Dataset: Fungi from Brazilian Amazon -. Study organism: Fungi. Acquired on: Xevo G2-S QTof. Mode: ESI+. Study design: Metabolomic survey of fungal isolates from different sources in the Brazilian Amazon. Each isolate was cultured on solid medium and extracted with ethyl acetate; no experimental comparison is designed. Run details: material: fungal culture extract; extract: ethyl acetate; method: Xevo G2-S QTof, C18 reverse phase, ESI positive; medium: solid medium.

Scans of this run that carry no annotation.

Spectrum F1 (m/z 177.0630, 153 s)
Peak m/z | relative abundance
102.0471 | 0.02
103.0550 | 1.00
104.0581 | 0.11
105.0332 | 0.01
106.0412 | 0.01
107.0499 | 0.06
109.0285 | 0.02
118.0654 | 0.01
119.0498 | 0.21
120.0559 | 0.05
121.0282 | 0.02
121.0653 | 0.90
122.0685 | 0.08
130.0428 | 0.02
131.0500 | 0.42
132.0531 | 0.06
134.0368 | 0.05
135.0449 | 0.02
147.0442 | 0.08
148.0528 | 0.45
149.0604 | 0.79
150.0638 | 0.07
159.0447 | 0.02
161.0254 | 0.02
162.0331 | 0.02
175.0401 | 0.32

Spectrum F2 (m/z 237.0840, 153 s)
Peak m/z | relative abundance
102.0468 | 0.11
103.0546 | 1.00
104.0581 | 0.10
105.0335 | 0.06
105.0704 | 0.12
106.0410 | 0.04
107.0494 | 0.06
107.0859 | 0.03
109.0279 | 0.03
115.0546 | 0.34
116.0602 | 0.06
117.0700 | 0.08
118.0650 | 0.03
119.0495 | 0.41
120.0221 | 0.03
120.0552 | 0.13
121.0652 | 0.33
130.0409 | 0.03
131.0489 | 0.24
132.0541 | 0.04
133.0645 | 0.09
134.0369 | 0.08
135.0820 | 0.04
141.0557 | 0.11
145.0655 | 0.09
147.0445 | 0.26
148.0519 | 0.58
149.0592 | 0.30
161.0235 | 0.03
161.0600 | 0.16
162.0666 | 0.03
163.0762 | 0.04
175.0390 | 0.13
177.0557 | 0.44
178.0589 | 0.07
191.0704 | 0.03

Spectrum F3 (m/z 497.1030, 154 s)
Peak m/z | relative abundance
149.0585 | 0.08
177.0537 | 0.08
217.0436 | 0.09
219.0236 | 0.33
237.0343 | 0.36
261.0340 | 0.57
262.0395 | 0.13
279.0461 | 0.47
280.0499 | 0.10
334.0779 | 0.07
345.0690 | 0.06
348.0567 | 0.14
349.0607 | 0.10
361.0646 | 0.06
362.0727 | 0.13
363.0778 | 0.07
377.0617 | 0.12
389.0601 | 0.41
390.0685 | 1.00
391.0716 | 0.48
392.0782 | 0.12
403.0799 | 0.12
404.0800 | 0.11
405.0911 | 0.28
406.0952 | 0.11
407.0982 | 0.06
415.0769 | 0.10
418.0639 | 0.18
419.0673 | 0.30
419.0808 | 0.12
420.0740 | 0.13
432.0828 | 0.09
433.0843 | 0.19
443.0669 | 0.14
461.0815 | 0.95
462.0865 | 0.32

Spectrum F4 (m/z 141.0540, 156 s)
Peak m/z | relative abundance
103.0513 | 0.75
105.0673 | 0.14
108.0501 | 0.17
113.0611 | 0.09
114.0634 | 0.09
115.0524 | 0.19
115.0931 | 0.11
117.0668 | 1.00
121.0633 | 0.97
122.0690 | 0.11
123.0397 | 0.15
126.0331 | 0.11
130.0364 | 0.08
131.0437 | 0.23
131.0541 | 0.09
133.0518 | 0.08
134.0313 | 0.09
135.0780 | 0.60
136.0843 | 0.23
136.1650 | 0.08
139.0928 | 0.09
141.0579 | 0.09

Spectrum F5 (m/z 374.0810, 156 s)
Peak m/z | relative abundance
237.0705 | 0.01
247.0388 | 0.01
256.0446 | 0.11
265.0508 | 0.02
317.9754 | 0.02
335.9868 | 0.01
336.9925 | 0.02
374.0765 | 1.00

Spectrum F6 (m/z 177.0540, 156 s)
Peak m/z | relative abundance
102.0463 | 0.01
103.0513 | 1.00
104.0486 | 0.02
104.0551 | 0.05
105.0330 | 0.03
105.0661 | 0.03
106.0398 | 0.02
106.9900 | 0.01
107.0457 | 0.09
109.0257 | 0.01
109.0591 | 0.02
118.0613 | 0.02
119.0460 | 0.20
120.0514 | 0.05
121.0253 | 0.03
121.0614 | 0.86
122.0651 | 0.07
125.0134 | 0.01
130.0366 | 0.02
131.0454 | 0.41
132.0474 | 0.03
133.0194 | 0.03
134.0318 | 0.04
135.0386 | 0.02
142.0224 | 0.02
147.0380 | 0.06
148.0474 | 0.49
149.0185 | 0.02
149.0549 | 0.76
150.0539 | 0.03
150.0594 | 0.07
159.0404 | 0.02
161.0170 | 0.02
162.0270 | 0.04
163.0709 | 0.02
175.0341 | 0.35

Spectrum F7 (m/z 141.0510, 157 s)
Peak m/z | relative abundance
101.0270 | 0.04
102.0410 | 0.03
103.0520 | 1.00
104.0490 | 0.03
104.0550 | 0.13
107.0462 | 0.11
108.0189 | 0.03
110.0605 | 0.04
110.0666 | 0.03
115.0540 | 0.21
117.0633 | 0.08
117.0689 | 0.08
119.0473 | 0.09
120.0467 | 0.03
121.0619 | 0.65
121.9120 | 0.04
122.0671 | 0.15
123.0863 | 0.05
129.8697 | 0.03
131.0149 | 0.04
131.0463 | 0.10
134.0349 | 0.06
135.0761 | 0.14
135.0823 | 0.05
138.0284 | 0.04
141.0482 | 0.03

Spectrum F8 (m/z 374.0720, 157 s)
Peak m/z | relative abundance
247.0330 | 0.01
256.0406 | 0.12
257.0413 | 0.01
265.0470 | 0.02
317.9720 | 0.02
335.9842 | 0.01
336.9885 | 0.02
374.0713 | 1.00

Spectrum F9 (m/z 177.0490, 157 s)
Peak m/z | relative abundance
102.0442 | 0.04
103.0512 | 1.00
104.0534 | 0.09
105.0322 | 0.02
105.0657 | 0.02
106.9877 | 0.01
107.0435 | 0.07
107.0507 | 0.02
109.0272 | 0.02
111.9640 | 0.01
115.0514 | 0.01
119.0448 | 0.17
120.0524 | 0.03
121.0261 | 0.01
121.0612 | 1.00
122.0639 | 0.07
123.0661 | 0.01
129.9728 | 0.01
131.0457 | 0.29
132.0462 | 0.02
132.0535 | 0.02
133.0227 | 0.02
134.0301 | 0.02
134.0371 | 0.02
135.0406 | 0.01
147.0394 | 0.06
148.0471 | 0.53
149.0546 | 0.69
150.0609 | 0.07
151.0645 | 0.02
159.0390 | 0.02
161.0152 | 0.01
175.0338 | 0.24
177.0495 | 0.85

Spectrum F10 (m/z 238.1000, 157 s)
Peak m/z | relative abundance
103.0510 | 0.81
104.0547 | 0.41
105.0649 | 0.07
107.0446 | 0.09
107.0816 | 0.12
115.0501 | 0.19
116.0562 | 0.13
117.0664 | 0.16
118.0703 | 0.06
119.0451 | 0.22
120.0484 | 0.17
121.0607 | 0.84
122.0635 | 0.45
131.0448 | 0.23
132.0490 | 0.21
133.0580 | 0.05
135.0765 | 0.15
136.0772 | 0.15
145.0608 | 0.08
146.0635 | 0.12
147.0399 | 0.08
148.0470 | 0.44
149.0537 | 1.00
150.0581 | 0.55
161.0543 | 0.13
162.0646 | 0.06
163.0688 | 0.17
175.0285 | 0.10
175.0373 | 0.11
176.0375 | 0.18
177.0494 | 0.87
178.0521 | 0.80
179.0549 | 0.12
189.0500 | 0.08
191.0628 | 0.08
192.0668 | 0.06

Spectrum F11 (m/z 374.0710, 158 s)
Peak m/z | relative abundance
120.0193 | 0.05
141.0521 | 0.39
142.0548 | 0.02
177.0493 | 0.26
191.0644 | 0.04
201.0501 | 0.02
203.0281 | 0.03
214.9943 | 0.04
217.0274 | 0.30
219.0602 | 0.13
220.0630 | 0.02
224.0346 | 0.14
226.0316 | 0.29
229.0117 | 0.02
233.0386 | 0.05
235.0375 | 0.08
237.0690 | 0.03
238.0325 | 0.79
239.0360 | 0.05
245.9882 | 0.04
247.0374 | 0.96
248.0377 | 0.10
248.0446 | 0.03
249.0315 | 0.03
256.0425 | 1.00
257.0052 | 0.21
257.0451 | 0.08
258.0391 | 0.03
265.0469 | 0.17
275.0148 | 0.16
292.9703 | 0.02
293.0046 | 0.03
293.0247 | 0.03
317.9738 | 0.02
336.9927 | 0.02
374.0752 | 0.02

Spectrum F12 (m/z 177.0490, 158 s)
Peak m/z | relative abundance
102.0468 | 0.12
103.0527 | 1.00
104.0540 | 0.02
104.0608 | 0.03
105.0299 | 0.12
106.0417 | 0.02
107.0085 | 0.02
107.0555 | 0.02
115.0483 | 0.03
116.0660 | 0.02
118.0366 | 0.04
118.0604 | 0.06
119.0479 | 0.59
119.1005 | 0.02
120.0192 | 0.03
120.0500 | 0.04
121.0246 | 0.02
121.0623 | 0.20
122.0300 | 0.02
125.0001 | 0.02
129.0695 | 0.04
131.0448 | 0.16
131.0526 | 0.04
133.0326 | 0.03
134.0342 | 0.05
144.0576 | 0.02
147.0186 | 0.04
147.0408 | 0.49
148.0493 | 0.33
149.0548 | 0.08
161.0218 | 0.04
162.0258 | 0.03
168.9678 | 0.02
175.0317 | 0.07
175.0397 | 0.09
177.0475 | 0.04

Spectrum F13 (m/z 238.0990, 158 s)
Peak m/z | relative abundance
103.0522 | 1.00
104.0524 | 0.12
104.0572 | 0.40
105.0679 | 0.16
106.0396 | 0.08
106.0701 | 0.19
107.0820 | 0.07
108.0189 | 0.10
115.0525 | 0.65
116.0553 | 0.27
116.0631 | 0.09
117.0663 | 0.12
118.0700 | 0.07
119.0472 | 0.37
120.0526 | 0.32
121.0627 | 0.59
122.0649 | 0.18
131.0459 | 0.20
132.0518 | 0.08
134.0328 | 0.19
134.0679 | 0.09
135.0380 | 0.10
145.0641 | 0.22
146.0658 | 0.15
147.0429 | 0.17
148.0478 | 0.89
149.0531 | 0.37
149.0612 | 0.08
150.0586 | 0.15
161.0542 | 0.13
162.0609 | 0.20
163.0682 | 0.09
175.0359 | 0.20
175.0422 | 0.08
177.0522 | 0.09
178.0578 | 0.09

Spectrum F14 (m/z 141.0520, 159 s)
Peak m/z | relative abundance
101.0203 | 0.01
102.0143 | 0.01
104.0083 | 0.01
113.0546 | 0.03
113.0599 | 0.01
115.0528 | 0.01
118.0651 | 0.02
120.0193 | 0.02
121.0624 | 0.01
123.0418 | 0.11
126.9699 | 0.01
135.0070 | 0.01
139.0331 | 0.01
141.0518 | 1.00

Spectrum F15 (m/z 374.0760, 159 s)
Peak m/z | relative abundance
121.0624 | 0.11
148.0473 | 0.07
149.0567 | 0.32
150.0599 | 0.03
163.0726 | 0.08
175.0336 | 0.05
176.0426 | 0.07
177.0511 | 1.00
178.0546 | 0.12
191.0666 | 0.13
196.0235 | 0.08
201.0499 | 0.21
202.0234 | 0.04
203.0315 | 0.12
205.0286 | 0.08
210.0369 | 0.06
212.0352 | 0.05
214.9976 | 0.29
217.0279 | 0.12
219.0604 | 0.18
224.0350 | 0.10
226.0329 | 0.08
229.0127 | 0.15
230.9927 | 0.10
233.0075 | 0.14
238.0321 | 0.05
238.9972 | 0.15
246.0139 | 0.03
247.0245 | 0.06
248.9784 | 0.04
249.0037 | 0.07
257.0073 | 0.90
258.0096 | 0.14
275.0174 | 0.31
276.0208 | 0.05
293.0286 | 0.05

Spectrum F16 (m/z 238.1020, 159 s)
Peak m/z | relative abundance
121.0641 | 0.01
149.0562 | 0.04
163.0719 | 0.05
164.0746 | 0.02
177.0513 | 1.00
178.0546 | 0.60
179.0570 | 0.09
191.0665 | 0.21
192.0700 | 0.11
193.0752 | 0.01
201.0516 | 0.04
202.0556 | 0.01
217.0450 | 0.02
219.0615 | 0.17
220.0643 | 0.15
221.0429 | 0.02
221.0679 | 0.03
223.0909 | 0.01

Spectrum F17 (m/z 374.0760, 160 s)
Peak m/z | relative abundance
237.0719 | 0.01
238.0345 | 0.01
247.0402 | 0.01
256.0446 | 0.10
257.0475 | 0.01
265.0496 | 0.02
317.9764 | 0.01
335.9873 | 0.01
336.9932 | 0.02
374.0768 | 1.00

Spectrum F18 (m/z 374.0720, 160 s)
Peak m/z | relative abundance
103.0521 | 0.01
247.0405 | 0.01
256.0444 | 0.11
265.0493 | 0.02
317.9772 | 0.01
335.9867 | 0.01
336.9931 | 0.02
374.0770 | 1.00

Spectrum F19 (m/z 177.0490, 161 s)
Peak m/z | relative abundance
102.0318 | 0.45
102.0451 | 0.14
103.0525 | 1.00
104.0556 | 0.12
105.0330 | 0.12
106.0404 | 0.05
107.0432 | 0.03
108.0809 | 0.02
110.0222 | 0.04
111.0357 | 0.05
111.0415 | 0.05
114.0166 | 0.02
118.0662 | 0.02
119.0475 | 0.52
119.0899 | 0.02
120.0524 | 0.18
121.0285 | 0.06
121.0639 | 0.23
122.0352 | 0.02
123.0465 | 0.02
127.0313 | 0.04
127.0532 | 0.03
127.1288 | 0.03
131.0455 | 0.20
133.0740 | 0.03
134.0344 | 0.12
143.9294 | 0.02
147.0401 | 0.28
147.0916 | 0.02
148.0500 | 0.54
148.0715 | 0.02
149.0559 | 0.21
150.0609 | 0.03
153.1289 | 0.02
175.0365 | 0.04
177.0519 | 0.09

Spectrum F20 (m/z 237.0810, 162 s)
Peak m/z | relative abundance
102.0445 | 0.13
103.0523 | 1.00
104.0555 | 0.10
105.0318 | 0.08
105.0675 | 0.17
107.0453 | 0.08
107.0828 | 0.06
109.0256 | 0.05
115.0519 | 0.82
116.0567 | 0.11
117.0663 | 0.18
118.0626 | 0.06
119.0465 | 0.43
120.0200 | 0.07
120.0533 | 0.17
121.0622 | 0.48
122.0656 | 0.05
130.0388 | 0.07
131.0459 | 0.25
132.0506 | 0.07
133.0624 | 0.11
134.0325 | 0.08
135.0773 | 0.11
141.0524 | 0.58
145.0608 | 0.19
147.0409 | 0.45
148.0482 | 0.90
149.0555 | 0.33
150.0573 | 0.04
161.0562 | 0.36
162.0632 | 0.13
175.0349 | 0.12
177.0516 | 0.32
178.0552 | 0.04
185.0780 | 0.04
191.0682 | 0.04

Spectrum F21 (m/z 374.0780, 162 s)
Peak m/z | relative abundance
149.0576 | 0.02
177.0520 | 0.30
178.0550 | 0.04
191.0671 | 0.04
196.0231 | 0.01
201.0514 | 0.03
203.0316 | 0.03
205.0281 | 0.01
214.9978 | 0.02
217.0301 | 0.27
219.0612 | 0.13
220.0649 | 0.02
224.0368 | 0.16
226.0343 | 0.25
227.0348 | 0.02
229.0130 | 0.01
233.0080 | 0.02
233.0406 | 0.04
235.0401 | 0.09
237.0718 | 0.03
238.0347 | 0.69
239.0385 | 0.05
240.0304 | 0.02
245.9946 | 0.02
247.0398 | 0.96
248.0414 | 0.06
249.0340 | 0.02
256.0449 | 1.00
257.0081 | 0.21
257.0473 | 0.07
258.0093 | 0.03
258.0408 | 0.03
265.0496 | 0.15
266.0537 | 0.02
275.0183 | 0.14
293.0272 | 0.03

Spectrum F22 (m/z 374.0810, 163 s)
Peak m/z | relative abundance
103.0512 | 0.05
121.0617 | 0.17
135.0770 | 0.04
148.0474 | 0.07
149.0554 | 0.31
150.0587 | 0.03
163.0703 | 0.08
175.0333 | 0.03
176.0419 | 0.06
177.0496 | 1.00
178.0520 | 0.12
191.0647 | 0.13
196.0226 | 0.08
201.0489 | 0.18
202.0213 | 0.04
203.0290 | 0.15
205.0266 | 0.06
209.0306 | 0.06
210.0338 | 0.04
212.0336 | 0.05
214.9954 | 0.29
215.9991 | 0.04
217.0273 | 0.14
219.0592 | 0.13
224.0337 | 0.08
226.0315 | 0.06
229.0112 | 0.16
230.9887 | 0.05
233.0056 | 0.15
238.0312 | 0.03
238.9938 | 0.19
247.0203 | 0.07
257.0050 | 0.81
258.0081 | 0.11
275.0151 | 0.32
276.0173 | 0.05

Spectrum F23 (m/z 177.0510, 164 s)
Peak m/z | relative abundance
102.0462 | 0.08
103.0534 | 1.00
104.0563 | 0.05
105.0327 | 0.08
105.0692 | 0.08
107.0496 | 0.11
107.0845 | 0.08
109.0260 | 0.03
109.0633 | 0.05
115.0526 | 0.20
117.0697 | 0.18
118.0631 | 0.04
118.0731 | 0.02
119.0477 | 0.22
120.0156 | 0.02
120.0495 | 0.02
121.0239 | 0.02
121.0301 | 0.02
121.0636 | 0.57
122.0653 | 0.03
131.0474 | 0.20
132.0507 | 0.03
133.0263 | 0.03
133.0623 | 0.03
134.0345 | 0.04
135.0788 | 0.08
135.0868 | 0.02
145.0633 | 0.08
147.0426 | 0.06
147.0486 | 0.02
148.0513 | 0.19
149.0582 | 0.29
150.0598 | 0.02
161.0574 | 0.02
175.0363 | 0.03
177.0533 | 0.14

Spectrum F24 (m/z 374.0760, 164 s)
Peak m/z | relative abundance
237.0744 | 0.01
247.0429 | 0.01
256.0479 | 0.11
257.0501 | 0.01
265.0531 | 0.02
336.9976 | 0.01
374.0811 | 1.00

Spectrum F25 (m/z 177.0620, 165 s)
Peak m/z | relative abundance
102.0451 | 0.09
103.0535 | 1.00
104.0572 | 0.09
105.0320 | 0.06
105.0695 | 0.10
106.0731 | 0.02
107.0488 | 0.05
107.0852 | 0.08
109.0268 | 0.03
109.0628 | 0.05
115.0528 | 0.17
116.0566 | 0.03
117.0684 | 0.10
118.0644 | 0.04
119.0479 | 0.19
120.0539 | 0.05
121.0640 | 0.56
122.0687 | 0.02
131.0476 | 0.07
131.0530 | 0.04
132.0550 | 0.03
133.0595 | 0.02
133.0663 | 0.03
134.0353 | 0.03
135.0764 | 0.03
135.0812 | 0.08
145.0620 | 0.05
147.0426 | 0.05
148.0517 | 0.13
149.0580 | 0.24
150.0553 | 0.02
161.0193 | 0.02
161.0541 | 0.03
161.0611 | 0.03
163.0733 | 0.04
175.0372 | 0.07

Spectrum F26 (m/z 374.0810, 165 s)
Peak m/z | relative abundance
121.0656 | 0.02
149.0602 | 0.03
177.0554 | 0.32
178.0576 | 0.03
191.0710 | 0.03
201.0558 | 0.05
203.0359 | 0.04
205.0334 | 0.02
210.0456 | 0.02
212.0408 | 0.02
215.0023 | 0.03
217.0339 | 0.32
219.0303 | 0.02
219.0657 | 0.15
224.0411 | 0.19
226.0394 | 0.30
229.0156 | 0.02
233.0117 | 0.02
233.0463 | 0.05
235.0450 | 0.11
238.0395 | 0.89
239.0420 | 0.05
240.0369 | 0.02
247.0448 | 0.99
248.0471 | 0.06
249.0416 | 0.04
256.0501 | 1.00
257.0131 | 0.21
257.0525 | 0.07
258.0157 | 0.02
258.0459 | 0.03
265.0548 | 0.19
275.0245 | 0.16
276.0278 | 0.02
293.0344 | 0.03
309.0073 | 0.02

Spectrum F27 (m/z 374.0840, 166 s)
Peak m/z | relative abundance
120.0202 | 0.02
141.0520 | 0.41
142.0564 | 0.03
177.0505 | 0.22
178.0554 | 0.02
191.0649 | 0.03
196.0238 | 0.02
201.0515 | 0.04
203.0291 | 0.05
217.0286 | 0.24
219.0270 | 0.02
219.0609 | 0.10
220.0626 | 0.02
224.0357 | 0.16
226.0345 | 0.26
229.0132 | 0.02
233.0404 | 0.04
235.0398 | 0.11
237.0669 | 0.02
238.0332 | 0.69
239.0369 | 0.05
240.0316 | 0.02
245.9933 | 0.03
247.0385 | 0.92
248.0414 | 0.05
249.0347 | 0.02
256.0437 | 1.00
257.0073 | 0.17
257.0474 | 0.08
258.0393 | 0.03
265.0486 | 0.15
275.0159 | 0.13
276.0219 | 0.03
293.0066 | 0.03
293.0284 | 0.03
336.9933 | 0.02

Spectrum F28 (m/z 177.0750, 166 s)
Peak m/z | relative abundance
102.0453 | 0.18
103.0525 | 1.00
104.0561 | 0.05
105.0321 | 0.14
105.0670 | 0.04
107.0469 | 0.06
109.0335 | 0.02
111.1123 | 0.02
116.0166 | 0.02
118.0625 | 0.12
119.0464 | 0.33
120.0480 | 0.05
120.0548 | 0.06
120.0618 | 0.05
120.1143 | 0.02
121.0225 | 0.03
121.0271 | 0.03
121.0620 | 0.42
122.0653 | 0.05
131.0474 | 0.22
132.0515 | 0.03
133.0571 | 0.02
135.0394 | 0.03
137.0244 | 0.02
142.0302 | 0.02
145.0609 | 0.03
147.0407 | 0.33
148.0488 | 0.30
149.0211 | 0.04
149.0551 | 0.25
161.0583 | 0.04
161.0627 | 0.02
162.0289 | 0.02
164.0453 | 0.04
173.0560 | 0.02
175.0346 | 0.11

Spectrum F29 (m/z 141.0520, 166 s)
Peak m/z | relative abundance
100.9555 | 0.01
102.0049 | 0.01
102.0117 | 0.06
102.0280 | 0.01
103.0133 | 0.01
111.0234 | 0.01
113.0376 | 0.01
113.0584 | 0.09
113.9604 | 0.01
114.0623 | 0.03
118.9658 | 0.01
119.0453 | 0.02
120.0195 | 0.16
123.0403 | 0.11
123.1606 | 0.01
123.8458 | 0.02
141.0515 | 1.00

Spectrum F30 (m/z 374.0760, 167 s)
Peak m/z | relative abundance
121.0636 | 0.08
147.0405 | 0.04
148.0495 | 0.06
149.0565 | 0.38
163.0701 | 0.09
175.0408 | 0.04
176.0424 | 0.04
177.0501 | 1.00
178.0536 | 0.12
191.0654 | 0.11
196.0213 | 0.04
201.0497 | 0.19
202.0229 | 0.04
202.0533 | 0.04
203.0311 | 0.05
205.0244 | 0.04
214.9965 | 0.27
215.9995 | 0.04
217.0276 | 0.14
219.0605 | 0.16
224.0341 | 0.08
226.0327 | 0.06
229.0122 | 0.15
230.9902 | 0.13
231.9953 | 0.05
233.0082 | 0.10
238.0337 | 0.05
238.9958 | 0.13
246.0130 | 0.05
247.0226 | 0.08
248.9780 | 0.07
248.9989 | 0.05
257.0070 | 0.78
258.0115 | 0.12
275.0167 | 0.37
276.0201 | 0.04
